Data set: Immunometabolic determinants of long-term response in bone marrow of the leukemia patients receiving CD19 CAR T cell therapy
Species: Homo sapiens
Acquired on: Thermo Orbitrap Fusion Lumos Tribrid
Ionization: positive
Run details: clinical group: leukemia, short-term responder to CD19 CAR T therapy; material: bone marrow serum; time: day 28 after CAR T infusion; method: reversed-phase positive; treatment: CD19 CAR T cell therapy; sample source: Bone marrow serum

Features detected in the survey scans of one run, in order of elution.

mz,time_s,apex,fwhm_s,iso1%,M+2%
130.0079,314,1.3e6,5,-,-
125.9862,314,1.5e6,8,-,-
130.9664,315,7.9e5,8,-,-
125.0709,315,8.5e5,3,-,-
130.0079,317,1.1e6,3,-,-
311.1240,318,1.2e6,3,14,-
130.9664,318,7.9e5,8,-,-
162.9981,319,2.7e6,17,-,-
125.9862,319,1.5e6,4,-,-
140.9820,321,2.2e6,4,8,-
113.9637,321,2.2e6,10,3,-
130.0079,321,1.3e6,14,-,-
209.0897,322,6.1e6,2,7,-
170.0811,322,4.4e6,3,8,-
114.0913,322,3.2e6,3,5,-
295.0407,322,1.9e6,3,10,9
232.1658,322,1.6e6,3,10,-
267.0456,322,1.6e6,3,8,27
142.5494,322,9.7e5,2,-,-
286.0248,322,9.7e5,2,-,-
122.0964,322,6.3e6,7,9,-
258.0907,323,6.6e6,3,11,4
125.9862,323,1.3e6,5,-,-
126.1364,323,9.2e5,2,-,-
400.1152,324,1.2e6,3,14,-
430.0916,324,4.7e6,3,18,3
138.9860,324,2.5e6,10,-,-
290.1601,325,2.1e6,2,-,-
140.9820,325,1.9e6,6,-,-
146.1176,325,1.1e6,3,-,-
186.0762,327,3.8e6,2,8,-
226.0688,327,2.4e6,3,9,-
140.0705,327,2.1e6,2,7,-
113.9636,327,2.0e6,7,-,-
153.9978,328,1.7e6,42,-,-
125.9862,328,1.3e6,7,-,-
531.1823,328,1.3e6,2,-,-
281.1133,328,8.5e5,3,-,-
134.0599,329,1.1e6,2,11,-
250.0190,330,3.6e6,3,7,15
174.0526,330,1.4e6,3,-,-
122.0964,330,1.3e6,2,-,-
125.0310,330,1.0e6,3,-,-
411.0669,330,7.9e5,2,-,-
254.0094,330,5.4e6,4,7,4
445.0181,330,2.5e6,3,24,8
249.0541,330,1.8e6,4,8,-
421.0379,330,1.8e6,3,18,-
379.7114,330,1.1e6,2,-,-
596.0816,330,1.1e6,3,31,12
250.9876,330,1.0e6,4,-,-
383.0717,330,9.7e5,3,24,40
516.1244,330,9.5e5,3,30,-
334.9813,331,3.9e6,5,16,13
311.0012,331,2.0e6,4,13,-
357.1041,331,1.9e6,2,-,-
326.9734,331,8.4e5,5,-,-
352.9918,331,1.4e6,4,16,13
126.0913,332,1.2e6,7,9,-
144.1019,332,1.0e6,3,-,-
122.0964,332,1.0e6,7,-,-
232.1545,332,5.4e6,3,13,-
169.0971,332,5.1e6,3,9,-
209.0897,333,7.8e5,3,-,-
375.1398,334,4.4e6,3,17,-
220.1181,334,3.7e6,2,8,-
380.0953,334,2.7e6,3,19,-
157.0835,334,2.0e6,3,8,-
358.1133,334,1.7e6,3,15,-
384.1151,334,7.7e5,2,-,-
312.1305,335,7.9e5,2,-,-
130.0079,336,1.2e6,3,-,-
116.9661,336,8.5e5,7,-,-
195.1227,336,6.7e6,3,7,-
217.1047,336,5.7e6,3,8,-
240.1807,336,3.6e6,3,10,-
158.0029,336,2.8e6,110,6,-
138.9860,336,2.2e6,7,-,-
113.9636,336,2.0e6,7,-,-
153.9978,336,1.7e6,26,-,-
277.1295,337,2.8e6,2,13,11
137.9870,337,2.6e6,16,3,24
140.9820,337,1.8e6,10,-,-
173.1285,337,1.0e6,3,9,-
141.9586,337,1.0e6,8,-,-
302.1965,337,2.9e6,2,16,-
319.1154,337,1.4e6,2,11,-
143.0395,337,8.9e5,26,-,-
400.1175,339,7.8e5,2,-,-
126.1364,339,1.1e6,9,-,-
214.0897,340,3.8e6,2,10,-
151.0992,340,2.2e6,2,10,-
140.9820,340,1.7e6,5,-,-
149.9665,340,1.1e6,65,-,-
122.0964,340,8.5e5,19,-,-
138.9860,340,1.9e6,5,-,-
143.0615,340,1.5e6,3,-,-
171.0628,340,7.9e5,3,-,-
126.1364,342,8.6e5,3,-,-
128.9507,343,1.2e6,18,-,-
157.0835,343,5.2e6,3,6,-
124.0756,343,4.5e6,3,7,-
243.1830,343,2.9e6,2,30,-
169.0971,343,1.8e6,3,-,-
486.1870,343,1.4e6,3,-,-
485.3585,343,1.2e6,2,-,-
191.0791,344,1.5e6,3,-,-
197.0669,344,4.2e6,2,-,-
132.0803,344,1.0e6,2,-,-
944.3579,346,3.7e6,3,41,14
117.0571,346,2.7e6,2,10,-
472.6828,346,1.1e6,2,39,-
130.0650,346,4.4e6,2,10,-
143.0728,346,4.0e6,2,6,-
142.0650,346,2.7e6,2,-,-
409.1871,346,2.5e6,2,29,-
115.0541,346,2.2e6,2,-,-
160.0756,346,2.0e6,3,12,-
206.0944,346,1.7e6,3,-,-
227.0792,346,1.6e6,3,7,-
196.0601,346,1.2e6,3,-,-
221.0921,346,9.7e5,2,-,-
346.2223,347,1.1e6,2,-,-
126.1364,347,1.0e6,7,10,-
137.9869,347,2.3e6,7,3,-
113.9636,347,2.1e6,4,-,-
125.9862,347,1.5e6,17,-,-
138.9860,348,1.8e6,10,-,-
126.0913,348,2.6e6,3,8,-
128.9507,350,1.2e6,9,-,-
190.9931,350,5.6e6,49,-,-
113.9636,350,2.0e6,5,-,-
130.0079,350,1.1e6,2,-,-
141.9587,350,8.5e5,11,-,-
281.1133,351,4.6e6,2,15,-
890.2294,351,8.9e5,2,84,-
124.0505,351,1.7e6,2,-,-
182.0690,351,1.4e6,2,-,-
363.1416,351,9.5e5,3,-,-
126.1364,351,9.3e5,3,-,-
289.0050,351,8.6e5,3,-,-
262.0381,353,6.5e6,3,8,5
137.9871,353,2.1e6,7,-,-
125.9862,353,1.4e6,3,-,-
467.1772,353,1.0e6,3,-,-
182.0810,353,1.5e6,3,-,-
188.0918,354,4.7e6,2,10,-
220.1334,354,1.8e6,2,13,-
142.0862,354,1.2e6,2,-,-
138.9862,354,1.6e6,4,-,-
130.0079,354,1.1e6,5,-,-
357.0864,355,1.3e6,2,-,-
126.1364,355,8.8e5,2,-,-
239.1492,355,4.1e6,3,11,-
261.1312,355,2.0e6,4,11,-
284.2071,355,1.8e6,3,13,-
125.9865,356,1.2e6,3,-,-
208.1165,356,8.4e5,3,-,-
275.1108,357,9.8e5,2,-,-
125.0516,357,3.3e6,3,-,-
580.1761,357,8.5e5,2,-,-
134.5525,358,2.7e6,2,-,-
251.0519,358,2.2e6,3,-,-
146.0607,358,2.0e6,4,-,-
277.0516,358,1.8e6,3,-,-
201.0798,358,1.8e6,3,-,-
209.0697,358,1.5e6,3,-,-
255.0664,358,1.4e6,5,12,-
142.5389,358,1.4e6,4,-,-
138.0719,358,1.1e6,4,-,-
194.0931,358,9.5e5,3,-,-
233.0890,358,8.4e5,3,-,-
125.5477,358,8.1e5,2,-,-
198.0735,359,5.7e6,3,17,-
449.1534,359,5.4e6,3,23,-
363.2021,359,5.2e6,3,20,-
403.1477,359,5.2e6,2,23,-
206.0956,359,3.6e6,3,16,-
202.5787,359,3.5e6,3,-,-
134.5527,359,3.4e6,2,-,-
182.0985,359,3.3e6,3,26,-
287.1308,359,3.2e6,2,23,-
267.1518,359,2.8e6,2,-,-
425.1732,359,2.7e6,3,26,-
316.0369,359,2.6e6,3,11,-
423.1541,359,2.5e6,3,33,-
127.0889,359,2.4e6,3,-,-
220.5725,359,1.9e6,3,-,-
278.0507,359,1.9e6,3,-,-
201.5795,359,1.7e6,3,-,-
199.0737,359,1.6e6,3,-,-
288.0419,359,1.5e6,3,-,-
203.0759,359,1.5e6,2,-,-
192.0982,359,1.4e6,2,-,-
283.1266,359,1.3e6,2,-,-
287.0833,359,1.3e6,4,-,-
394.1317,359,1.3e6,2,-,-
439.1245,359,1.1e6,3,-,-
199.0926,359,1.1e6,3,-,-
327.1000,359,1.0e6,2,-,-
231.0933,359,1.0e6,3,-,-
271.0389,359,9.8e5,4,-,-
253.0476,359,9.2e5,4,-,-
415.1442,359,8.8e5,3,-,-
143.5580,359,8.3e5,3,-,-
200.0714,359,7.7e5,2,-,-
146.5429,359,1.3e6,3,-,-
178.2909,359,9.8e5,4,-,-
126.5635,359,9.4e5,4,-,-
325.1518,361,1.5e6,2,-,-
710.0793,361,1.5e6,3,-,-
261.1449,361,3.6e6,3,12,-
709.9361,361,1.6e6,2,-,-
828.0904,361,1.6e6,2,76,-
710.2224,361,1.1e6,2,-,-
709.7925,361,1.0e6,2,-,-
827.9227,361,9.4e5,2,151,-
181.0613,361,8.2e5,3,-,-
113.9637,362,1.9e6,3,-,-
140.9821,362,1.2e6,11,-,-
114.0914,362,2.9e6,2,-,-
483.1721,363,2.6e6,3,25,-
126.1364,363,9.4e5,3,-,-
130.0080,365,1.2e6,12,-,-
126.1364,366,7.9e5,2,-,-
143.0397,366,1.1e6,20,-,-
246.1701,367,1.8e6,3,-,-
472.1020,367,6.2e6,3,19,3
335.0674,367,3.5e6,2,15,-
300.1597,367,3.0e6,3,19,-
283.1752,367,2.7e6,2,13,-
300.2017,367,2.1e6,3,12,-
207.1492,367,2.1e6,2,-,-
305.1574,367,1.4e6,2,12,-
208.0427,367,1.3e6,2,-,-
328.2332,367,1.0e6,2,18,-
316.2120,369,5.0e6,2,17,-
113.9636,369,2.1e6,7,-,-
247.1442,369,1.8e6,2,14,-
125.9863,369,1.5e6,17,-,-
254.0595,369,1.4e6,3,-,-
188.0707,369,1.1e6,3,13,-
270.0544,369,6.3e6,3,11,4
295.1292,369,3.7e6,3,15,-
342.2122,369,1.5e6,3,-,-
319.1365,369,1.2e6,3,-,-
297.1547,369,9.2e5,3,-,-
314.1812,370,1.4e6,3,17,-
113.9636,370,2.0e6,3,3,-
128.9508,370,1.2e6,14,-,-
246.1701,371,1.9e6,2,12,-
138.9860,371,1.3e6,8,-,-
328.1603,371,6.0e6,3,13,-
333.1157,371,3.1e6,3,-,-
356.1916,371,2.1e6,3,-,-
300.1992,371,1.9e6,3,35,-
599.3904,371,9.8e5,3,29,-
311.1339,372,1.1e6,3,-,-
140.9820,372,1.0e6,2,17,-
190.0500,372,8.3e5,2,-,-
145.0353,373,8.8e5,18,-,-
162.9982,373,4.5e6,24,-,-
261.0982,373,1.8e6,2,-,-
275.1139,373,1.5e6,2,-,-
143.0396,373,1.2e6,17,-,-
130.0079,373,1.2e6,12,-,-
113.9636,374,1.9e6,2,-,-
197.1285,374,1.4e6,2,-,-
128.9507,374,1.2e6,4,-,-
126.1364,374,9.3e5,3,-,-
221.1650,374,1.5e6,2,-,-
536.2714,374,1.4e6,3,-,-
138.9860,374,1.1e6,6,-,-
140.9820,374,8.8e5,4,19,-
572.5115,375,6.7e6,2,15,-
573.1128,375,5.8e6,2,-,-
715.8885,375,4.5e6,3,-,-
715.6381,375,4.2e6,3,66,-
715.3873,375,2.9e6,3,38,-
573.3130,375,2.8e6,3,-,-
704.1579,375,6.6e6,3,-,-
703.9575,375,6.4e6,3,9,-
704.3583,375,4.0e6,3,-,-
879.9449,375,3.4e6,2,-,-
879.6942,375,3.3e6,3,75,-
703.7569,375,2.8e6,3,49,-
704.5587,375,2.8e6,3,-,-
113.9636,375,2.1e6,2,-,-
879.4435,375,1.7e6,3,-,-
880.4456,375,1.6e6,3,-,-
492.1435,375,1.3e6,2,-,-
230.0847,376,1.7e6,2,-,-
344.2278,377,5.2e6,2,14,-
327.2015,377,2.4e6,3,15,-
344.0469,377,1.3e6,3,-,-
293.0364,377,1.2e6,3,-,-
349.1832,377,9.8e5,3,-,-
539.2698,377,6.8e6,2,52,-
196.0848,377,4.0e6,3,4,-
138.0662,377,2.9e6,3,-,-
167.0528,377,1.5e6,3,14,-
125.9862,377,1.5e6,5,-,-
301.1185,377,1.2e6,3,-,-
141.9586,377,9.1e5,9,-,-
113.9637,378,2.0e6,3,-,-
234.1338,378,1.5e6,2,-,-
197.1282,378,1.0e6,3,-,-
307.1404,378,5.4e6,3,13,-
128.9507,378,1.2e6,3,-,-
140.9821,378,9.2e5,5,-,-
164.9941,378,8.0e5,23,-,-
145.0352,378,7.9e5,6,-,-
358.2072,379,4.7e6,2,14,-
521.1587,379,2.7e6,3,26,-
614.7815,379,1.7e6,3,72,-
363.1626,379,1.5e6,2,-,-
341.1806,379,1.4e6,2,-,-
386.2385,379,1.4e6,2,-,-
535.1744,379,5.2e6,2,32,-
423.5059,379,1.7e6,2,66,-
634.7548,379,1.3e6,3,84,-
415.5123,379,1.1e6,2,-,-
420.8355,379,8.1e5,2,50,-
263.1390,380,1.4e6,2,-,-
500.2715,380,1.1e6,2,-,-
361.4842,380,7.6e5,2,-,-
768.8494,381,5.2e6,2,75,-
1020.5091,381,9.3e5,2,-,-
541.7230,381,8.0e5,2,-,-
377.1417,381,5.2e6,3,14,-
400.2177,381,1.5e6,2,-,-
128.9507,381,1.3e6,3,-,-
138.9860,381,1.2e6,16,-,-
125.0596,381,9.7e5,3,-,-
355.1598,382,2.4e6,2,-,-
113.9636,382,2.1e6,3,-,-
248.2221,382,1.6e6,2,-,-
118.0650,382,5.3e6,3,-,-
123.0439,383,2.2e6,2,-,-
178.2905,383,6.1e6,3,-,-
231.3546,383,3.1e6,3,-,-
104.5245,383,2.7e6,2,-,-
469.3538,383,1.9e6,5,-,-
235.6775,383,1.8e6,5,-,-
104.5255,384,2.4e6,2,-,-
393.2095,385,4.2e6,2,-,-
388.2545,385,3.2e6,3,-,-
234.6871,385,1.3e6,5,-,-
130.0498,386,2.3e6,2,-,-
478.2069,386,1.8e6,2,-,-
128.9507,386,1.2e6,6,-,-
287.1003,386,4.8e6,2,-,-
278.0153,386,2.0e6,2,-,-
198.0583,386,1.8e6,2,-,-
235.2069,386,1.7e6,2,-,-
402.2333,387,5.4e6,3,19,-
194.0788,387,3.5e6,2,-,-
252.0346,387,2.6e6,2,-,-
154.0862,387,1.8e6,3,-,-
385.2069,387,1.4e6,2,-,-
407.1886,387,1.3e6,2,-,-
145.0351,387,8.5e5,3,-,-
130.0078,388,1.0e6,4,-,-
951.4046,388,8.2e5,2,-,-
568.7885,388,8.1e5,2,-,-
421.1681,390,4.1e6,2,17,-
187.0536,390,2.6e6,3,-,-
416.1124,390,2.1e6,3,19,-
399.1860,390,2.0e6,2,20,-
444.2437,390,1.2e6,2,-,-
164.9941,390,7.8e5,55,-,-
539.5577,390,2.2e6,2,69,-
819.8229,390,8.0e5,2,71,-
437.2356,391,1.2e6,2,-,-
143.0396,391,1.1e6,18,-,-
178.2872,391,1.1e6,5,-,-
840.7580,391,9.7e5,2,107,-
415.2539,391,1.8e6,3,-,-
215.1254,391,1.7e6,4,-,-
125.9862,391,1.5e6,7,-,-
128.9507,391,1.3e6,5,-,-
327.1010,391,1.3e6,2,-,-
130.0079,391,1.0e6,10,-,-
267.1803,391,8.7e5,3,-,-
141.9586,391,8.0e5,48,-,-
446.0865,392,5.6e6,2,19,-
773.3142,392,3.8e6,3,67,-
202.2166,392,3.8e6,3,10,-
126.1364,392,1.1e6,5,-,-
563.1693,393,2.2e6,3,39,-
149.0233,393,2.2e6,3,-,-
988.2480,393,1.1e6,3,-,-
412.0811,393,4.7e6,2,16,-
492.0187,393,4.4e6,3,24,16
988.7494,393,3.0e6,2,12,-
988.4991,393,2.7e6,3,74,-
257.0767,393,2.4e6,3,-,-
524.0293,393,2.2e6,3,-,-
989.2510,393,1.6e6,3,-,-
525.0356,393,1.3e6,3,-,-
